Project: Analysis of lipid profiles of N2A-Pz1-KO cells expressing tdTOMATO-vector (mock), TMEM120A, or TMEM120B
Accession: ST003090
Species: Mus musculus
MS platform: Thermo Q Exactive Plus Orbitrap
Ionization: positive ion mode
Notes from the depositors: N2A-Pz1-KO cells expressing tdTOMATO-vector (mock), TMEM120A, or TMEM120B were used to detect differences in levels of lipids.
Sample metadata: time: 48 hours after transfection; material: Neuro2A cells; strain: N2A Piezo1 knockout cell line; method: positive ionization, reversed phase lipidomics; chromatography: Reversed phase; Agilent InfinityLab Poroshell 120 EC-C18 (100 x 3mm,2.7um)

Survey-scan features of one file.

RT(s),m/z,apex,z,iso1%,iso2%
963,924.8577,2.8e5,1,69,-
964,984.8346,1.4e6,-,-,-
964,797.7423,2.9e5,-,-,-
965,773.6623,8.2e5,1,54,13
965,852.8009,6.2e5,1,62,17
965,908.8263,3.1e5,1,64,-
965,553.5551,2.9e5,1,48,-
965,909.7518,2.0e5,-,-,-
965,716.6187,1.8e5,1,64,-
966,1010.8502,1.7e6,1,71,25
966,754.7281,6.7e5,1,47,15
966,866.7799,6.0e5,1,61,-
966,885.6726,4.4e5,1,64,-
966,903.7255,3.2e5,1,56,-
966,868.7387,2.9e5,1,64,-
966,575.5371,2.7e5,1,36,-
967,780.7433,9.3e5,-,-,-
967,985.8380,8.8e5,1,33,-
967,863.6903,3.0e5,1,62,-
967,833.7413,2.3e5,-,-,-
967,1032.8332,2.3e5,-,-,-
968,596.5971,7.3e5,1,53,-
968,838.7850,5.7e5,1,66,-
968,762.6030,4.7e5,1,50,-
968,908.7486,2.7e5,-,-,-
968,929.7411,2.2e5,1,63,-
968,1055.8992,2.0e5,1,84,-
968,878.8163,8.3e5,1,54,-
968,894.7536,3.5e5,1,60,-
968,778.7066,3.0e5,1,61,-
968,896.7120,2.0e5,1,63,-
969,924.7854,1.8e6,1,67,-
969,799.6777,1.2e6,1,49,17
969,864.8007,7.3e5,1,62,-
969,844.7379,5.9e5,1,51,-
969,781.7468,5.4e5,1,24,-
969,832.7380,4.2e5,-,-,-
969,797.7323,3.8e5,-,-,-
969,764.6911,3.6e5,1,50,-
969,693.5421,2.4e5,-,-,-
969,722.6440,2.0e5,1,63,-
970,552.5712,5.3e5,1,36,-
970,951.8035,5.2e5,-,-,-
970,823.7570,4.9e5,-,-,-
971,848.7686,5.2e5,-,-,-
971,806.7586,3.5e5,-,-,-
971,695.6906,2.9e5,-,-,-
971,1036.8658,2.5e5,-,-,-
971,535.5446,2.3e5,1,43,-
972,825.6933,7.4e5,1,54,15
972,890.8161,4.4e5,1,66,-
972,712.7173,4.4e5,1,55,-
972,743.5578,2.2e5,-,-,-
973,870.7542,6.9e5,1,54,-
973,904.8321,4.0e5,1,67,27
973,920.7694,2.3e5,1,54,-
973,766.6341,2.2e5,1,50,-
974,782.7226,1.4e6,1,58,15
974,950.8003,8.0e5,-,-,-
974,578.5869,7.5e5,1,39,-
974,856.7592,1.3e6,1,59,14
974,409.3825,4.4e5,1,45,-
974,584.6194,2.7e5,-,-,-
974,683.6523,1.8e5,-,-,-
975,884.8267,1.8e6,1,57,18
976,924.8215,1.6e6,1,67,20
976,726.6963,9.2e5,1,48,14
976,269.2835,6.6e5,1,24,-
976,753.7153,4.8e5,-,-,-
976,708.6646,2.9e5,-,-,-
976,1156.1159,2.8e5,1,107,44
976,709.6683,2.5e5,-,-,-
976,986.8191,1.9e5,1,82,-
976,283.2991,1.9e5,-,-,-
977,883.7781,3.6e5,-,-,-
977,682.6490,3.6e5,-,-,-
977,889.7823,3.5e5,1,66,-
977,851.7090,3.5e5,1,46,-
977,594.5895,2.2e5,-,-,-
978,311.3304,2.7e5,-,-,-
978,566.5868,1.9e5,-,-,-
979,910.8423,1.6e6,1,59,-
979,768.6646,1.3e6,1,55,22
979,752.7119,9.8e5,-,-,-
979,615.5677,8.0e5,1,39,-
979,638.6441,4.5e5,1,51,-
979,241.2522,4.2e5,-,-,-
979,268.2995,3.7e5,1,26,-
979,778.7275,3.4e5,1,64,-
979,584.5731,3.4e5,1,35,-
979,936.8221,3.0e5,-,-,-
979,915.7975,2.8e5,1,69,-
979,628.6023,1.9e5,-,-,-
979,702.6024,6.5e5,1,49,-
979,593.5861,4.5e5,-,-,-
979,690.6035,3.0e5,1,55,-
979,217.1068,1.9e5,-,-,-
980,882.7748,5.4e5,-,-,-
980,936.8576,4.3e5,1,66,-
981,636.6281,2.0e5,1,49,-
